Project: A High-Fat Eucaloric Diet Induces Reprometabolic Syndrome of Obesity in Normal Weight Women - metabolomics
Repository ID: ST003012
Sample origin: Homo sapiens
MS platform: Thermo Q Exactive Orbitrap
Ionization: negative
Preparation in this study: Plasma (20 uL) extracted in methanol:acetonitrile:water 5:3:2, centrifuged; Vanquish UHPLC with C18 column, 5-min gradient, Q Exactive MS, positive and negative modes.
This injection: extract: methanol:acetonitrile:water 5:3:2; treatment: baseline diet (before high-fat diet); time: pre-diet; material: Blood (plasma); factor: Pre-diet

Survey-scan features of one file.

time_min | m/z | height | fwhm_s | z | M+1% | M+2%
1.47 | 234.981 | 2.2e5 | 4 | - | - | -
1.47 | 382.957 | 1.8e5 | 4 | - | - | -
1.47 | 398.988 | 1.6e5 | 4 | - | - | -
1.47 | 314.969 | 1.4e5 | 4 | - | - | -
1.47 | 384.972 | 1.2e5 | 4 | - | - | -
1.47 | 246.981 | 1.2e5 | 5 | - | - | -
1.47 | 450.944 | 1.2e5 | 3 | - | - | -
1.47 | 532.947 | 1.0e5 | 4 | - | - | -
1.47 | 316.948 | 9.5e4 | 4 | - | - | -
1.47 | 518.932 | 9.5e4 | 3 | - | - | -
1.47 | 504.916 | 8.1e4 | 3 | - | - | -
1.47 | 480.991 | 6.9e4 | 5 | - | - | -
1.47 | 586.919 | 5.4e4 | 3 | - | - | -
1.47 | 452.960 | 4.9e4 | 3 | - | - | -
1.47 | 354.962 | 4.5e4 | 3 | - | - | -
1.47 | 438.944 | 3.8e4 | 3 | - | - | -
1.47 | 572.903 | 3.7e4 | 3 | - | - | -
1.47 | 654.907 | 3.4e4 | 2 | - | - | -
1.47 | 558.924 | 3.3e4 | 3 | - | - | -
1.47 | 384.936 | 3.1e4 | 4 | - | - | -
1.47 | 640.927 | 2.6e4 | 3 | - | - | -
1.47 | 436.965 | 2.2e4 | 3 | - | - | -
1.47 | 462.950 | 2.2e4 | 3 | - | - | -
1.47 | 616.930 | 2.1e4 | 3 | - | - | -
1.47 | 624.896 | 1.8e4 | 2 | - | - | -
1.47 | 394.962 | 1.8e4 | 5 | - | - | -
1.47 | 166.993 | 3.7e5 | 6 | - | - | -
1.47 | 331.000 | 3.5e5 | 7 | 1 | 9 | -
1.47 | 248.997 | 3.1e5 | 6 | - | - | -
1.47 | 180.972 | 3.0e5 | 5 | - | - | -
1.47 | 248.961 | 2.6e5 | 5 | - | - | -
1.47 | 412.967 | 1.5e5 | 5 | - | - | -
1.47 | 464.960 | 1.3e5 | 4 | - | - | -
1.47 | 398.952 | 7.7e4 | 4 | - | - | -
1.47 | 480.955 | 6.8e4 | 4 | - | - | -
1.47 | 466.975 | 6.6e4 | 3 | - | - | -
1.47 | 600.935 | 5.8e4 | 3 | - | - | -
1.47 | 562.958 | 5.3e4 | 5 | - | - | -
1.47 | 171.002 | 4.6e4 | 3 | - | - | -
1.47 | 668.923 | 4.1e4 | 3 | - | - | -
1.47 | 345.983 | 4.0e4 | 8 | - | - | -
1.47 | 198.931 | 3.2e4 | 7 | - | - | -
1.47 | 548.942 | 3.1e4 | 3 | - | - | -
1.47 | 750.926 | 2.8e4 | 3 | - | - | -
1.47 | 630.946 | 2.6e4 | 3 | - | - | -
1.47 | 504.952 | 2.6e4 | 3 | - | - | -
1.47 | 736.911 | 2.4e4 | 2 | - | - | -
1.47 | 626.911 | 2.3e4 | 3 | - | - | -
1.47 | 131.035 | 2.2e4 | 6 | - | - | -
1.47 | 118.968 | 2.0e4 | 5 | - | - | -
1.48 | 128.003 | 4.0e5 | 2 | - | - | -
1.48 | 330.964 | 2.2e5 | 5 | - | - | -
1.48 | 122.035 | 2.0e5 | 16 | - | - | -
1.48 | 126.995 | 9.8e4 | 2 | - | - | -
1.48 | 142.995 | 9.1e4 | 10 | - | - | -
1.48 | 116.971 | 5.9e4 | 7 | - | - | -
1.48 | 129.975 | 3.1e4 | 4 | - | - | -
1.48 | 126.993 | 3.1e4 | 2 | - | - | -
1.48 | 84.020 | 2.5e4 | 50 | - | - | -
1.48 | 127.008 | 2.2e4 | 2 | - | - | -
1.48 | 548.978 | 2.1e4 | 3 | - | - | -
1.48 | 158.006 | 2.1e4 | 8 | - | - | -
1.49 | 413.004 | 1.7e5 | 7 | 1 | 12 | -
1.49 | 396.972 | 1.5e5 | 5 | 1 | 13 | -
1.49 | 494.970 | 1.4e5 | 6 | 1 | 9 | -
1.49 | 546.963 | 1.4e5 | 4 | 1 | 12 | -
1.49 | 478.975 | 1.3e5 | 5 | - | - | -
1.49 | 576.973 | 9.7e4 | 6 | - | - | -
1.49 | 614.950 | 8.7e4 | 4 | - | - | -
1.49 | 328.985 | 6.8e4 | 5 | - | - | -
1.49 | 682.938 | 5.9e4 | 4 | - | - | -
1.49 | 644.962 | 4.9e4 | 4 | - | - | -
1.49 | 476.965 | 3.6e4 | 5 | - | - | -
1.49 | 846.943 | 3.2e4 | 3 | - | - | -
1.49 | 654.942 | 2.8e4 | 3 | - | - | -
1.49 | 572.940 | 2.7e4 | 3 | - | - | -
1.49 | 832.929 | 2.5e4 | 2 | - | - | -
1.50 | 560.978 | 1.2e5 | 5 | 1 | 15 | -
1.50 | 410.988 | 1.0e5 | 6 | - | - | -
1.50 | 495.007 | 9.7e4 | 5 | - | - | -
1.50 | 628.966 | 9.5e4 | 5 | - | - | -
1.50 | 710.970 | 8.4e4 | 5 | - | - | -
1.50 | 658.978 | 8.3e4 | 5 | - | - | -
1.50 | 696.954 | 7.1e4 | 3 | - | - | -
1.50 | 326.975 | 3.4e4 | 8 | - | - | -
1.50 | 764.942 | 3.3e4 | 4 | - | - | -
1.50 | 726.966 | 2.3e4 | 2 | - | - | -
1.50 | 518.968 | 1.9e4 | 4 | - | - | -
1.51 | 778.957 | 4.7e4 | 4 | - | - | -
1.51 | 182.012 | 3.1e4 | 8 | - | - | -
1.51 | 141.004 | 2.9e4 | 8 | - | - | -
1.51 | 673.996 | 2.5e4 | 5 | - | - | -
1.51 | 143.991 | 2.4e4 | 11 | - | - | -
1.51 | 577.009 | 2.0e4 | 4 | - | - | -
1.51 | 250.000 | 2.0e4 | 5 | - | - | -
1.51 | 586.956 | 1.8e4 | 3 | - | - | -
1.51 | 181.022 | 1.8e4 | 4 | - | - | -
1.51 | 155.070 | 1.8e4 | 42 | - | - | -
1.52 | 100.998 | 1.8e5 | 2 | - | - | -
1.52 | 754.998 | 7.0e4 | 5 | - | - | -
1.52 | 306.019 | 2.7e4 | 7 | - | - | -
1.52 | 942.962 | 2.2e4 | 4 | - | - | -
1.52 | 749.974 | 1.9e4 | 2 | - | - | -
1.53 | 590.989 | 2.2e5 | 6 | 1 | 16 | -
1.53 | 427.019 | 1.6e5 | 7 | - | - | -
1.53 | 524.005 | 9.3e4 | 5 | 1 | 21 | -
1.53 | 574.994 | 8.7e4 | 6 | - | - | -
1.53 | 492.991 | 7.9e4 | 7 | - | - | -
1.53 | 688.011 | 6.5e4 | 3 | - | - | -
1.53 | 851.014 | 5.8e4 | 4 | - | - | -
1.53 | 792.973 | 5.6e4 | 5 | - | - | -
1.53 | 656.997 | 5.5e4 | 6 | - | - | -
1.53 | 490.981 | 5.4e4 | 7 | - | - | -
1.53 | 504.996 | 4.6e4 | 6 | - | - | -
1.53 | 837.000 | 3.4e4 | 4 | - | - | -
1.53 | 740.982 | 3.2e4 | 5 | - | - | -
1.53 | 654.987 | 2.7e4 | 4 | - | - | -
1.53 | 558.968 | 2.4e4 | 5 | - | - | -
1.53 | 605.005 | 4.5e5 | 6 | 1 | 18 | 6
1.53 | 426.983 | 3.3e5 | 8 | 1 | 11 | -
1.53 | 345.016 | 3.3e5 | 9 | 1 | 9 | -
1.53 | 508.986 | 3.0e5 | 7 | 1 | 15 | -
1.53 | 672.993 | 1.8e5 | 5 | - | - | -
1.53 | 456.018 | 1.8e5 | 7 | - | - | -
1.53 | 769.011 | 1.2e5 | 5 | 1 | 23 | -
1.53 | 783.027 | 1.2e5 | 4 | - | - | -
1.53 | 642.982 | 9.0e4 | 5 | - | - | -
1.53 | 724.985 | 8.1e4 | 5 | - | - | -
1.53 | 509.022 | 7.6e4 | 6 | - | - | -
1.53 | 375.015 | 7.3e4 | 9 | - | - | -
1.53 | 702.027 | 6.3e4 | 5 | - | - | -
1.53 | 141.029 | 5.4e4 | 3 | - | - | -
1.53 | 141.061 | 5.3e4 | 3 | - | - | -
1.53 | 888.991 | 4.3e4 | 5 | - | - | -
1.53 | 408.978 | 3.4e4 | 7 | - | - | -
1.53 | 821.004 | 3.2e4 | 5 | - | - | -
1.53 | 81.044 | 2.7e4 | 6 | - | - | -
1.53 | 587.000 | 2.6e4 | 5 | - | - | -
1.53 | 933.018 | 2.5e4 | 3 | - | - | -
1.53 | 794.931 | 2.1e4 | 6 | - | - | -
1.53 | 277.987 | 1.9e4 | 10 | - | - | -
1.54 | 141.010 | 3.1e5 | 5 | - | - | -
1.54 | 113.980 | 9.7e4 | 13 | - | - | -
1.54 | 82.002 | 7.7e4 | 4 | - | - | -
1.54 | 141.006 | 6.0e4 | 3 | - | - | -
1.54 | 195.992 | 3.2e4 | 14 | - | - | -
1.54 | 108.005 | 2.8e4 | 11 | - | - | -
1.55 | 115.050 | 4.1e5 | 3 | - | - | -
1.55 | 185.017 | 7.0e4 | 8 | - | - | -
1.55 | 633.036 | 4.0e5 | 5 | 1 | 20 | -
1.55 | 263.013 | 3.4e5 | 11 | 1 | 8 | -
1.55 | 701.024 | 3.2e5 | 5 | - | - | -
1.55 | 224.023 | 3.1e5 | 9 | - | - | -
1.55 | 687.008 | 2.7e5 | 6 | - | - | -
1.55 | 715.039 | 1.9e5 | 5 | 1 | 21 | -
1.55 | 210.007 | 1.3e5 | 12 | - | - | -
1.55 | 142.011 | 6.0e4 | 14 | - | - | -
1.55 | 140.970 | 5.4e4 | 5 | - | - | -
1.55 | 806.989 | 5.1e4 | 5 | - | - | -
1.55 | 457.019 | 5.1e4 | 6 | - | - | -
1.55 | 865.030 | 4.7e4 | 3 | - | - | -
1.55 | 739.001 | 4.4e4 | 5 | - | - | -
1.55 | 572.984 | 3.9e4 | 5 | - | - | -
1.55 | 223.031 | 3.2e4 | 4 | - | - | -
1.55 | 890.949 | 2.8e4 | 6 | - | - | -
1.55 | 422.993 | 2.6e4 | 8 | - | - | -
1.55 | 68.781 | 2.6e4 | 3 | - | - | -
1.55 | 195.038 | 2.4e4 | 6 | - | - | -
1.55 | 209.999 | 2.3e4 | 10 | - | - | -
1.55 | 718.999 | 2.3e4 | 5 | - | - | -
1.55 | 377.092 | 1.9e4 | 5 | - | - | -
1.55 | 70.338 | 1.8e4 | 2 | - | - | -
1.56 | 797.042 | 5.8e4 | 4 | - | - | -
1.56 | 340.990 | 5.0e4 | 11 | - | - | -
1.56 | 874.975 | 3.8e4 | 5 | - | - | -
1.56 | 211.008 | 3.7e4 | 10 | - | - | -
1.56 | 292.003 | 3.6e4 | 10 | - | - | -
1.56 | 658.954 | 3.6e4 | 4 | - | - | -
1.56 | 674.951 | 3.2e4 | 9 | - | - | -
1.56 | 361.000 | 2.9e4 | 9 | - | - | -
1.56 | 199.069 | 2.8e4 | 19 | - | - | -
1.56 | 784.030 | 2.5e4 | 5 | - | - | -
1.56 | 607.966 | 2.0e4 | 3 | - | - | -
1.57 | 307.028 | 9.2e4 | 9 | - | - | -
1.57 | 784.985 | 7.0e4 | 7 | - | - | -
1.57 | 703.986 | 4.0e4 | 6 | - | - | -
1.57 | 726.943 | 3.7e4 | 7 | - | - | -
1.57 | 881.004 | 3.4e4 | 6 | - | - | -
1.57 | 808.945 | 3.4e4 | 7 | - | - | -
1.57 | 126.996 | 1.1e5 | 6 | - | - | -
1.57 | 225.024 | 5.7e4 | 9 | - | - | -
1.57 | 770.970 | 4.2e4 | 7 | - | - | -
1.57 | 866.988 | 3.8e4 | 7 | - | - | -
1.57 | 590.968 | 3.4e4 | 8 | - | - | -
1.57 | 309.105 | 2.2e4 | 5 | - | - | -
1.57 | 68.781 | 1.9e4 | 2 | - | - | -
1.57 | 588.958 | 1.9e4 | 4 | - | - | -
1.58 | 115.050 | 4.8e5 | 3 | - | - | -
1.58 | 86.023 | 4.4e5 | 2 | - | - | -
1.58 | 113.992 | 8.9e4 | 7 | - | - | -
1.58 | 799.001 | 6.9e4 | 6 | 1 | 30 | -
1.58 | 293.012 | 6.7e4 | 9 | - | - | -
1.58 | 127.006 | 5.3e4 | 12 | - | - | -
1.58 | 813.016 | 4.4e4 | 5 | - | - | -
1.58 | 67.986 | 3.0e4 | 9 | - | - | -
1.58 | 904.967 | 2.5e4 | 5 | - | - | -
1.59 | 634.994 | 4.0e5 | 6 | - | - | -
1.59 | 649.010 | 3.1e5 | 6 | 1 | 17 | 10
1.59 | 620.979 | 2.9e5 | 6 | - | - | -
1.59 | 716.998 | 2.1e5 | 6 | 1 | 19 | -
1.59 | 702.982 | 1.8e5 | 7 | - | - | -
1.59 | 731.013 | 1.5e5 | 6 | 1 | 28 | 13
1.59 | 553.995 | 9.8e4 | 6 | - | - | -
1.59 | 688.967 | 8.8e4 | 8 | - | - | -
1.59 | 472.985 | 7.9e4 | 5 | - | - | -
1.59 | 636.994 | 3.5e4 | 6 | - | - | -
1.59 | 896.978 | 3.1e4 | 3 | - | - | -
1.59 | 704.982 | 2.1e4 | 5 | - | - | -
1.60 | 486.007 | 9.2e4 | 6 | - | - | -
1.60 | 97.026 | 2.0e4 | 5 | - | - | -
1.61 | 141.010 | 3.8e5 | 7 | - | - | -
1.61 | 141.023 | 2.4e5 | 3 | - | - | -
1.61 | 127.995 | 2.2e5 | 10 | - | - | -
1.61 | 100.998 | 2.2e5 | 2 | - | - | -
1.61 | 129.004 | 1.5e5 | 13 | - | - | -
1.61 | 124.000 | 1.1e5 | 9 | - | - | -
1.61 | 141.025 | 1.0e5 | 9 | - | - | -
1.61 | 227.101 | 9.4e4 | 8 | - | - | -
1.61 | 82.002 | 7.7e4 | 6 | - | - | -
1.61 | 141.026 | 7.1e4 | 2 | - | - | -
1.61 | 141.061 | 6.7e4 | 4 | - | - | -
1.61 | 223.009 | 4.0e4 | 4 | - | - | -
1.61 | 828.990 | 3.0e4 | 4 | - | - | -
1.61 | 223.011 | 2.5e4 | 2 | - | - | -
1.61 | 94.040 | 2.2e4 | 3 | - | - | -
1.61 | 824.920 | 2.1e4 | 3 | - | - | -
1.62 | 746.987 | 7.1e4 | 4 | - | - | -
1.62 | 141.034 | 6.6e4 | 3 | - | - | -
1.62 | 814.975 | 5.7e4 | 5 | - | - | -
1.62 | 644.939 | 3.2e4 | 9 | - | - | -
1.62 | 740.958 | 2.9e4 | 6 | - | - | -
1.62 | 520.970 | 2.8e4 | 6 | - | - | -
1.62 | 426.961 | 2.6e4 | 6 | - | - | -
1.62 | 524.996 | 2.5e4 | 5 | - | - | -
1.62 | 742.916 | 2.3e4 | 2 | - | - | -
1.62 | 295.089 | 2.2e4 | 8 | - | - | -
1.62 | 838.935 | 2.1e4 | 4 | - | - | -
1.62 | 109.003 | 2.0e4 | 7 | - | - | -
1.62 | 141.011 | 2.7e5 | 5 | - | - | -
1.62 | 650.968 | 2.3e5 | 4 | 1 | 17 | 14
1.62 | 582.981 | 2.2e5 | 5 | 1 | 15 | 18
1.62 | 664.984 | 1.5e5 | 4 | 1 | 23 | 19
1.62 | 524.960 | 1.4e5 | 6 | - | - | -
1.62 | 666.943 | 1.2e5 | 3 | - | - | -
1.62 | 732.972 | 1.1e5 | 5 | 1 | 28 | 24
1.62 | 487.001 | 6.8e4 | 5 | - | - | -
1.62 | 442.992 | 6.3e4 | 7 | - | - | -
1.62 | 704.941 | 6.0e4 | 4 | - | - | -
1.62 | 635.998 | 5.6e4 | 6 | - | - | -
1.62 | 554.990 | 5.3e4 | 5 | - | - | -
1.62 | 576.952 | 4.8e4 | 5 | - | - | -
1.62 | 621.982 | 3.8e4 | 7 | - | - | -
1.62 | 690.925 | 3.4e4 | 3 | - | - | -
1.62 | 622.978 | 3.1e4 | 6 | - | - | -
1.62 | 508.965 | 3.1e4 | 7 | - | - | -
1.62 | 510.980 | 2.7e4 | 5 | - | - | -
1.62 | 606.941 | 2.7e4 | 5 | - | - | -
1.62 | 882.962 | 2.5e4 | 5 | - | - | -
1.63 | 456.972 | 4.1e5 | 6 | 1 | 13 | 15
1.63 | 538.975 | 3.4e5 | 6 | 1 | 14 | 13
1.63 | 568.965 | 3.3e5 | 4 | 1 | 14 | 13
1.63 | 500.978 | 3.2e5 | 4 | 1 | 12 | 16
1.63 | 141.021 | 3.0e5 | 10 | 1 | 8 | 10
1.63 | 141.020 | 2.5e5 | 10 | 1 | 9 | 12
1.63 | 554.949 | 2.1e5 | 4 | 1 | 13 | 18
1.63 | 636.953 | 1.8e5 | 4 | 1 | 18 | 23
1.63 | 442.957 | 1.6e5 | 4 | - | - | -
1.63 | 360.990 | 1.2e5 | 6 | - | - | -
1.63 | 278.987 | 1.2e5 | 5 | - | - | -
1.63 | 606.963 | 1.1e5 | 7 | - | - | -
1.63 | 718.956 | 1.1e5 | 3 | 1 | 24 | -
1.63 | 652.927 | 7.8e4 | 4 | - | - | -
1.63 | 680.958 | 5.8e4 | 2 | - | - | -
1.63 | 800.959 | 5.0e4 | 5 | - | - | -
1.63 | 405.963 | 4.9e4 | 4 | - | - | -
1.63 | 157.011 | 4.7e4 | 8 | - | - | -
1.63 | 494.949 | 4.2e4 | 3 | - | - | -
1.63 | 786.944 | 3.9e4 | 3 | - | - | -
1.63 | 816.934 | 3.5e4 | 3 | - | - | -
1.63 | 830.949 | 3.3e4 | 2 | - | - | -
1.63 | 762.961 | 3.2e4 | 4 | - | - | -
1.63 | 109.985 | 3.2e4 | 18 | - | - | -
1.63 | 526.956 | 3.0e4 | 3 | - | - | -
1.63 | 506.955 | 2.8e4 | 6 | - | - | -
1.63 | 412.946 | 2.4e4 | 8 | - | - | -
1.63 | 480.934 | 2.2e4 | 4 | - | - | -
1.63 | 263.980 | 2.1e4 | 2 | - | - | -
1.63 | 418.975 | 4.0e5 | 4 | 1 | 13 | 17
1.63 | 486.962 | 3.5e5 | 4 | 1 | 13 | 15
1.63 | 472.946 | 2.0e5 | 4 | - | - | -
1.63 | 540.934 | 1.0e5 | 4 | - | - | -
1.63 | 516.951 | 8.9e4 | 4 | - | - | -
1.63 | 622.937 | 8.2e4 | 4 | - | - | -
1.63 | 598.955 | 7.8e4 | 4 | - | - | -
1.63 | 734.930 | 6.3e4 | 3 | - | - | -
1.63 | 748.946 | 5.6e4 | 4 | - | - | -
1.63 | 592.947 | 3.7e4 | 8 | - | - | -
1.63 | 608.921 | 3.6e4 | 3 | - | - | -
1.63 | 674.928 | 3.1e4 | 3 | - | - | -
1.63 | 562.937 | 3.1e4 | 3 | - | - | -
1.63 | 116.053 | 2.8e4 | 11 | - | - | -
1.63 | 586.938 | 2.8e4 | 3 | - | - | -
1.63 | 518.949 | 2.8e4 | 3 | - | - | -
1.63 | 542.930 | 2.7e4 | 2 | - | - | -
1.63 | 356.964 | 2.4e4 | 3 | - | - | -
1.63 | 802.917 | 2.1e4 | 2 | - | - | -
1.63 | 496.965 | 2.0e4 | 2 | - | - | -
1.63 | 93.027 | 1.9e4 | 3 | - | - | -
1.64 | 141.011 | 2.3e5 | 2 | - | - | -
1.64 | 126.996 | 9.8e4 | 3 | - | - | -
1.64 | 428.977 | 6.4e4 | 4 | - | - | -
1.64 | 510.944 | 4.9e4 | 6 | - | - | -
1.64 | 720.915 | 3.9e4 | 3 | - | - | -
1.64 | 592.926 | 2.9e4 | 3 | - | - | -
1.64 | 360.954 | 2.1e5 | 4 | - | - | -
1.64 | 584.939 | 1.1e5 | 3 | - | - | -
1.64 | 526.918 | 4.3e4 | 4 | - | - | -
1.64 | 87.027 | 2.7e4 | 18 | - | - | -
1.64 | 764.919 | 2.3e4 | 2 | - | - | -
1.64 | 578.911 | 2.2e4 | 3 | - | - | -
1.65 | 404.959 | 4.2e5 | 4 | - | - | -
1.65 | 346.974 | 9.2e4 | 5 | - | - | -
1.65 | 406.956 | 6.5e4 | 4 | - | - | -
1.65 | 638.911 | 5.0e4 | 4 | - | - | -
1.65 | 428.941 | 4.7e4 | 3 | - | - | -
1.65 | 414.962 | 3.8e4 | 5 | - | - | -
1.65 | 474.943 | 3.7e4 | 5 | - | - | -
1.65 | 226.976 | 3.7e4 | 5 | - | - | -
1.65 | 668.901 | 3.4e4 | 3 | - | - | -
1.65 | 496.907 | 3.3e4 | 2 | - | - | -
1.65 | 504.934 | 2.9e4 | 4 | - | - | -
1.66 | 336.971 | 4.1e5 | 4 | 1 | 9 | 14
1.66 | 390.943 | 3.0e5 | 4 | 1 | 8 | 19
1.66 | 502.936 | 1.3e5 | 4 | - | - | -
1.66 | 434.948 | 1.2e5 | 3 | - | - | -
1.66 | 458.931 | 1.1e5 | 4 | - | - | -
1.66 | 570.924 | 9.0e4 | 4 | - | - | -
1.66 | 556.908 | 7.9e4 | 2 | - | - | -
1.66 | 376.964 | 7.8e4 | 4 | - | - | -
1.66 | 346.938 | 7.5e4 | 4 | - | - | -
1.66 | 444.951 | 5.7e4 | 4 | - | - | -
1.66 | 586.898 | 4.9e4 | 2 | - | - | -
1.66 | 594.885 | 2.8e4 | 3 | - | - | -
1.66 | 232.966 | 2.7e4 | 5 | - | - | -
1.66 | 572.921 | 2.6e4 | 2 | - | - | -
1.66 | 624.896 | 2.6e4 | 3 | - | - | -
1.66 | 608.899 | 2.4e4 | 2 | - | - | -
1.66 | 640.869 | 2.3e4 | 2 | - | - | -
1.66 | 564.895 | 2.1e4 | 1 | - | - | -
1.66 | 215.129 | 2.0e4 | 3 | - | - | -
1.66 | 512.902 | 1.9e4 | 2 | - | - | -
1.66 | 224.978 | 4.6e5 | 5 | - | - | -
1.66 | 322.956 | 4.5e5 | 4 | 1 | 7 | 17
1.66 | 278.950 | 2.3e5 | 5 | - | - | -
1.66 | 488.920 | 1.1e5 | 3 | - | - | -
1.66 | 264.971 | 1.0e5 | 5 | - | - | -
1.66 | 362.948 | 9.6e4 | 3 | - | - | -
1.66 | 196.983 | 8.9e4 | 5 | - | - | -
1.66 | 474.905 | 7.8e4 | 3 | - | - | -
1.66 | 444.915 | 5.6e4 | 3 | - | - | -
1.66 | 332.959 | 5.6e4 | 4 | - | - | -
1.66 | 460.926 | 5.4e4 | 3 | - | - | -
1.66 | 518.910 | 4.7e4 | 3 | - | - | -
1.66 | 572.882 | 4.6e4 | 2 | - | - | -
1.66 | 234.981 | 4.3e4 | 8 | - | - | -
1.66 | 600.913 | 4.2e4 | 3 | - | - | -
1.66 | 430.936 | 4.1e4 | 3 | - | - | -
1.66 | 654.885 | 3.6e4 | 2 | - | - | -
1.66 | 436.946 | 2.8e4 | 3 | - | - | -
1.66 | 532.926 | 2.7e4 | 2 | - | - | -
1.66 | 512.881 | 2.5e4 | 2 | - | - | -
1.66 | 332.922 | 2.2e4 | 4 | - | - | -
1.67 | 308.940 | 3.3e5 | 3 | 1 | 6 | 16
1.67 | 406.917 | 1.9e5 | 3 | - | - | -
1.67 | 420.933 | 1.8e5 | 3 | 1 | 15 | 24
1.67 | 100.998 | 1.7e5 | 3 | - | - | -
1.67 | 376.928 | 1.7e5 | 3 | - | - | -
1.67 | 352.946 | 1.3e5 | 3 | - | - | -
1.67 | 348.933 | 9.5e4 | 3 | - | - | -
1.67 | 378.923 | 7.1e4 | 3 | - | - | -
1.67 | 504.895 | 5.0e4 | 2 | - | - | -
1.67 | 436.907 | 4.7e4 | 3 | - | - | -
1.67 | 446.910 | 4.6e4 | 3 | - | - | -
1.67 | 542.892 | 4.6e4 | 3 | - | - | -
1.67 | 408.915 | 3.8e4 | 2 | - | - | -
1.67 | 318.943 | 3.6e4 | 4 | - | - | -
1.67 | 490.918 | 3.3e4 | 2 | - | - | -
1.67 | 416.920 | 3.1e4 | 3 | - | - | -
1.67 | 243.075 | 3.1e4 | 5 | - | - | -
1.67 | 256.966 | 2.8e4 | 2 | - | - | -
